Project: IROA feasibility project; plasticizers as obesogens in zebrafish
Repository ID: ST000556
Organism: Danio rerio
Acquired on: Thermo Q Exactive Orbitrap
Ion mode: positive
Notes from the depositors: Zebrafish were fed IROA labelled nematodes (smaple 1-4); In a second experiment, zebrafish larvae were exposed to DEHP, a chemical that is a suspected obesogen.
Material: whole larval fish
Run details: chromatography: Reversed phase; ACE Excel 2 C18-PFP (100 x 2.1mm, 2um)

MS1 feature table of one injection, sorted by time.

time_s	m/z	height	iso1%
609	104.532	5.0e4	-
609	83.037	4.8e4	-
609	162.076	1.3e5	-
610	83.536	6.3e4	-
610	323.145	1.4e5	20
610	318.189	4.9e4	-
610	256.154	3.7e4	-
610	253.142	3.6e4	-
610	82.022	2.0e5	-
610	339.120	4.4e4	-
610	353.155	4.2e4	-
611	82.019	3.7e4	-
611	311.145	1.9e5	16
611	89.507	1.6e5	-
611	90.548	8.1e4	-
611	90.507	5.9e4	-
611	213.146	2.8e5	10
611	191.164	2.6e5	10
611	381.187	6.2e4	18
611	106.029	5.1e4	-
612	353.193	4.8e4	-
613	91.524	9.9e4	-
613	89.507	1.5e5	-
614	152.947	6.0e4	-
614	90.503	7.1e4	-
614	171.138	5.6e4	-
614	97.534	4.3e4	-
615	369.189	7.8e4	21
615	73.532	6.3e4	-
615	349.257	5.0e4	-
616	102.007	9.4e4	-
616	83.517	7.0e4	-
616	337.161	5.7e4	18
616	313.162	5.1e4	-
616	70.514	3.9e4	-
616	156.042	1.4e5	7
616	99.014	5.8e4	-
616	216.195	3.8e4	-
616	186.019	7.2e4	-
617	94.546	8.9e4	-
617	83.037	4.8e4	-
617	90.549	7.4e4	-
617	183.101	4.3e4	-
617	73.532	7.1e4	-
617	90.507	5.5e4	-
617	397.183	5.0e4	25
618	295.152	5.5e4	-
618	239.164	3.6e4	-
618	88.023	1.8e5	-
618	221.092	5.7e4	-
619	165.091	5.1e4	-
620	111.522	7.3e4	-
620	83.517	6.6e4	-
620	119.086	7.2e4	-
620	89.507	1.7e5	-
620	147.080	4.3e4	-
620	306.190	3.6e4	-
621	82.022	1.8e5	-
621	102.061	9.1e4	-
621	500.379	1.1e5	25
621	90.528	1.1e5	-
621	237.147	5.0e4	-
621	211.133	4.9e4	-
621	130.522	4.7e4	-
621	483.351	3.9e4	-
622	227.128	6.5e4	-
622	90.507	6.0e4	-
622	90.503	6.7e4	-
622	82.022	2.0e5	-
622	73.532	7.5e4	-
622	353.155	4.3e4	-
623	102.062	8.5e4	-
623	73.532	6.0e4	-
624	381.187	8.9e4	22
624	427.265	7.5e4	31
624	277.128	7.0e4	-
624	317.150	4.4e4	22
624	261.087	4.1e4	-
624	387.274	7.7e4	24
624	131.533	6.5e4	-
624	90.506	6.1e4	-
624	313.199	1.1e5	17
624	102.007	9.4e4	-
625	291.217	1.5e5	17
625	311.145	1.6e5	16
625	397.183	4.0e4	31
625	308.243	8.2e4	-
626	102.061	1.0e5	-
626	113.017	4.5e4	-
626	123.049	1.4e5	-
626	73.532	6.3e4	-
626	258.169	4.9e4	-
626	241.143	3.6e4	-
627	157.122	3.9e4	-
627	311.182	4.1e4	-
627	217.143	1.6e5	13
627	199.133	9.1e4	14
627	169.075	8.7e4	19
628	369.189	1.5e5	18
628	123.080	1.5e5	-
628	73.532	5.8e4	-
628	90.507	6.1e4	-
628	237.109	5.3e4	-
628	299.109	3.9e4	-
628	102.008	8.9e4	-
628	181.122	6.6e4	-
628	144.138	3.6e4	-
629	427.264	3.0e5	21
629	405.286	1.7e5	25
629	387.274	8.7e4	30
629	242.632	7.4e4	24
629	222.119	5.3e4	39
629	422.310	3.8e4	-
629	295.152	4.7e4	-
630	90.521	4.5e4	-
630	90.549	7.7e4	-
630	229.143	6.0e4	-
630	155.106	2.5e5	11
630	147.062	5.2e4	-
630	173.117	4.9e4	-
631	89.507	1.5e5	-
631	95.044	1.2e5	-
631	82.022	1.7e5	-
631	90.528	1.1e5	-
632	88.023	1.7e5	-
632	311.146	1.0e5	17
633	89.507	1.6e5	-
633	369.189	1.1e5	20
633	119.086	7.3e4	-
634	102.008	7.9e4	-
635	121.065	5.5e4	-
635	162.086	5.0e4	-
635	182.599	8.9e4	-
635	73.532	6.5e4	-
635	289.247	5.6e4	-
635	123.040	4.0e4	-
635	102.062	7.9e4	-
636	301.163	5.5e4	-
636	162.008	3.7e4	-
636	387.274	1.7e5	22
636	405.285	1.1e5	26
636	422.311	6.1e4	23
636	242.632	5.1e4	-
636	222.120	7.0e4	30
637	323.145	2.2e5	19
637	235.130	1.0e5	11
637	195.137	6.3e4	-
637	230.174	9.6e4	13
637	318.190	8.7e4	18
637	213.148	8.3e4	16
637	339.120	4.1e4	-
638	83.517	6.0e4	-
638	209.154	9.8e4	16
639	153.091	5.0e4	-
639	249.146	5.0e4	-
640	83.517	6.7e4	-
640	155.143	4.5e4	-
640	90.521	6.0e4	-
640	89.507	1.5e5	-
640	601.187	5.3e4	32
640	385.182	5.2e4	-
641	236.161	4.2e4	-
641	237.086	1.1e5	12
641	215.127	4.6e4	-
641	82.019	3.8e4	-
642	73.532	5.7e4	-
642	98.014	7.6e4	-
642	149.059	5.5e4	-
642	214.180	4.4e4	-
643	102.007	9.0e4	-
643	90.507	6.1e4	-
643	199.180	8.2e4	14
643	381.187	4.8e4	-
644	327.141	7.7e4	16
644	245.165	4.4e4	22
644	210.185	3.6e4	-
645	558.418	9.2e4	30
645	201.148	5.3e4	-
646	89.507	1.5e5	-
646	227.164	5.8e4	-
647	311.146	9.9e4	18
647	90.507	5.8e4	-
648	82.022	1.7e5	-
648	89.507	1.4e5	-
648	102.062	8.9e4	-
648	90.550	5.6e4	-
648	151.112	4.9e4	-
648	109.065	4.2e4	-
648	218.153	3.6e4	-
648	321.166	3.7e4	-
648	327.141	2.0e5	16
648	90.528	1.1e5	-
648	211.133	3.8e4	-
649	102.006	9.2e4	-
649	243.158	4.9e4	-
649	365.192	4.5e4	24
650	339.140	1.2e5	15
650	355.115	3.9e4	-
651	90.506	5.1e4	-
651	193.974	5.6e4	-
651	325.162	4.3e4	-
651	89.507	1.5e5	-
651	73.532	6.8e4	-
652	102.061	8.8e4	-
652	82.022	1.5e5	-
652	427.264	4.0e4	-
652	88.076	2.3e5	-
652	90.507	6.0e4	-
653	148.549	2.0e5	-
653	261.087	1.5e5	-
653	139.079	3.7e4	-
653	317.148	2.6e5	20
653	127.571	7.9e4	-
653	187.126	7.3e4	-
653	171.589	6.2e4	-
653	178.112	6.0e4	-
653	501.245	5.2e4	-
653	128.551	3.9e4	-
653	124.554	3.6e4	-
653	169.063	2.6e5	15
653	507.266	2.2e5	22
653	276.118	2.0e5	10
653	136.062	2.0e5	-
653	199.108	1.8e5	10
653	311.127	1.8e5	15
653	147.570	1.1e5	-
653	352.154	9.4e4	-
653	131.084	8.1e4	-
653	529.247	6.4e4	-
653	223.169	4.8e4	-
653	133.099	3.5e4	-
653	115.047	2.6e5	-
653	127.056	1.6e5	-
653	215.578	1.5e5	19
653	106.041	1.4e5	-
653	255.065	1.4e5	10
653	157.555	1.2e5	-
653	334.185	8.7e4	-
653	193.584	7.2e4	-
653	296.090	6.2e4	-
653	134.541	5.9e4	-
653	277.211	5.8e4	-
653	329.137	5.0e4	-
653	118.566	4.0e4	-
653	198.074	3.5e4	-
654	185.153	7.2e4	-
654	113.079	5.2e4	-
654	362.217	4.1e4	-
654	137.556	4.0e4	-
654	467.093	5.6e4	26
654	89.507	1.4e5	-
654	369.189	1.1e5	20
655	171.138	4.3e4	-
656	73.532	5.6e4	-
656	261.109	1.5e5	16
657	102.007	8.9e4	-
657	163.075	5.6e4	-
657	239.127	4.6e4	-
657	82.022	1.7e5	-
657	83.517	6.1e4	-
657	102.006	7.1e4	-
657	73.532	5.8e4	-
658	89.507	1.3e5	-
658	163.111	7.2e4	-
658	139.111	6.0e4	-
658	293.136	4.4e4	-
658	353.228	3.0e5	19
658	205.614	2.9e5	25
658	313.236	2.6e5	20
658	268.225	2.1e5	17
658	226.127	1.9e5	27
658	102.063	6.3e4	-
658	348.275	5.9e4	16
658	90.550	4.1e4	-
658	185.153	7.9e4	13
658	207.136	5.6e4	-
658	237.184	3.6e4	-
659	371.239	5.5e4	22
659	309.167	4.1e4	-
659	366.283	1.0e5	24
659	83.517	5.5e4	-
660	90.507	5.7e4	-
660	349.257	5.3e4	-
660	385.183	9.9e4	19
660	231.158	1.2e5	15
660	213.148	6.7e4	-
660	166.112	5.0e4	-
661	176.083	5.2e4	-
661	253.104	4.9e4	-
661	343.114	4.3e4	-
661	327.141	2.4e5	15
661	387.274	5.9e4	24
661	83.517	5.7e4	-
662	92.522	2.5e5	-
662	73.532	5.9e4	-
662	369.189	5.0e4	-
662	200.073	4.3e4	-
662	367.172	3.7e4	-
662	82.022	1.6e5	-
662	89.507	1.3e5	-
663	261.109	3.0e5	15
663	341.157	5.8e4	16
664	239.127	1.1e5	13
664	163.075	6.1e4	-
664	163.039	8.7e4	-
664	195.065	4.3e4	-
665	336.201	4.0e4	-
665	205.614	3.0e5	23
665	295.227	2.3e5	19
665	226.127	1.6e5	25
665	322.186	8.8e4	-
665	348.275	6.5e4	18
665	343.114	5.0e4	-
665	284.961	4.7e4	-
665	385.183	1.5e5	21
665	185.115	7.6e4	-
665	90.548	5.3e4	-
665	350.217	4.4e4	-
665	271.190	4.3e4	-
665	286.958	3.7e4	-
665	102.061	8.5e4	-
666	79.018	3.0e5	-
666	90.504	5.2e4	-
666	405.285	1.9e5	25
666	222.120	7.9e4	27
666	387.274	6.1e4	21
666	73.532	5.4e4	-
666	185.153	3.8e4	-
666	243.158	3.7e4	-
666	192.138	1.4e5	13
667	195.174	2.9e5	16
667	235.166	2.1e5	15
667	177.164	1.6e5	12
667	343.187	6.0e4	-
667	102.007	8.4e4	-
667	213.185	3.9e4	-
668	151.148	8.5e4	-
668	616.460	8.4e4	28
668	199.169	7.7e4	-
668	181.086	6.5e4	-
668	169.159	6.5e4	-
668	168.086	3.6e4	-
668	293.171	9.2e4	20
668	215.164	7.1e4	14
668	197.153	5.3e4	-
668	237.145	5.3e4	-
669	253.081	9.9e4	11
669	82.022	1.5e5	-
669	209.092	6.6e4	-
669	83.517	5.7e4	-
670	311.145	1.2e5	14
670	224.063	5.9e4	-
670	181.041	2.0e5	22
670	89.507	1.3e5	-
670	169.533	8.7e4	26
670	171.138	7.4e4	-
670	160.527	7.2e4	-
671	99.014	4.9e4	-
671	199.169	5.6e4	-
671	318.130	2.3e5	19
671	178.035	1.0e5	-
671	312.141	6.3e4	-
671	179.070	4.9e4	-
671	136.076	4.6e4	-
671	160.034	4.6e4	-
671	149.521	4.5e4	-
671	116.034	3.7e4	-
671	293.171	1.1e5	15
671	271.190	4.2e4	-
672	341.157	6.6e4	18
672	89.507	1.3e5	-
672	369.189	1.1e5	17
672	113.071	3.8e4	-
673	90.507	5.5e4	-
674	301.200	4.9e4	-
674	155.106	1.4e5	10
674	89.507	1.3e5	-
674	216.232	3.7e4	-
675	83.517	5.5e4	-
676	215.163	2.8e5	14
676	197.153	1.4e5	15
676	168.086	6.9e4	20
677	237.145	2.7e5	13
677	102.007	7.9e4	-
677	183.138	3.6e4	-
677	195.174	4.0e4	-
677	73.532	5.2e4	-
677	293.136	4.1e4	-
678	178.035	9.0e4	-
678	312.142	4.7e4	-
678	244.226	3.9e4	-
678	149.521	3.8e4	-
679	90.507	4.9e4	-
679	201.112	5.1e4	-
679	73.532	4.7e4	-
679	89.507	1.2e5	-
680	307.150	3.7e4	-
680	111.055	4.1e4	-
681	90.507	5.5e4	-
681	102.063	5.6e4	-
